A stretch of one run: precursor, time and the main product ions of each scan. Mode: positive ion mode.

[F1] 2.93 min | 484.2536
70.066: 144 | 86.096: 67 | 95.035: 56 | 116.071: 94 | 136.076: 169 | 158.963: 61 | 230.169: 58 | 280.164: 192 | 484.254: 999

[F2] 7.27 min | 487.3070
52.064: 39 | 52.897: 32 | 56.035: 37 | 121.102: 48 | 123.081: 90 | 123.117: 48 | 213.058: 88 | 270.975: 43 | 296.119: 44 | 329.175: 122
385.200: 95 | 487.307: 999

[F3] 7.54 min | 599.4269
169.050: 292 | 204.138: 133 | 230.118: 528 | 232.134: 999 | 233.137: 239 | 258.113: 109 | 260.129: 116 | 276.123: 725 | 277.128: 180 | 278.140: 112
294.134: 214 | 304.118: 335 | 322.129: 469 | 323.132: 95

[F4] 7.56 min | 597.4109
179.034: 137 | 206.081: 61 | 230.118: 999 | 231.121: 85 | 260.093: 44 | 274.108: 91 | 276.123: 414 | 292.117: 46 | 302.102: 433 | 303.106: 44
320.114: 45 | 332.186: 125

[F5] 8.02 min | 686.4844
215.071: 263 | 217.087: 241 | 219.065: 520 | 233.081: 547 | 235.097: 391 | 243.066: 217 | 261.076: 516 | 263.092: 999 | 275.128: 323 | 279.087: 657
289.143: 409 | 307.082: 625 | 317.139: 523 | 318.143: 235

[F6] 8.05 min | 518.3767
123.081: 43 | 305.130: 177 | 306.134: 41 | 361.193: 999 | 362.197: 470 | 417.257: 242 | 418.259: 152

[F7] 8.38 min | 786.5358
181.050: 138 | 269.081: 211 | 287.092: 324 | 289.107: 194 | 305.102: 153 | 315.086: 603 | 317.103: 157 | 333.097: 999 | 343.154: 150 | 351.108: 327
361.094: 121 | 371.149: 229 | 389.160: 431 | 445.223: 218

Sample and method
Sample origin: Homo sapiens
MS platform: Q Exactive
Preparation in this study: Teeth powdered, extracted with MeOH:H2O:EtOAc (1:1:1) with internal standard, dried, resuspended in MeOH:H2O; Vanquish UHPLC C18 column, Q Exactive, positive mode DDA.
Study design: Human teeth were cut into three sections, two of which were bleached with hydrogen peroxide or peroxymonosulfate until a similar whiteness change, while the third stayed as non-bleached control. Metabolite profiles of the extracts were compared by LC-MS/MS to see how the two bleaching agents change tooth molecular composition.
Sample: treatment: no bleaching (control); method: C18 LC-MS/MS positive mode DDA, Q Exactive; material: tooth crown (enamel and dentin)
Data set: phase 3 300 human teeth samples
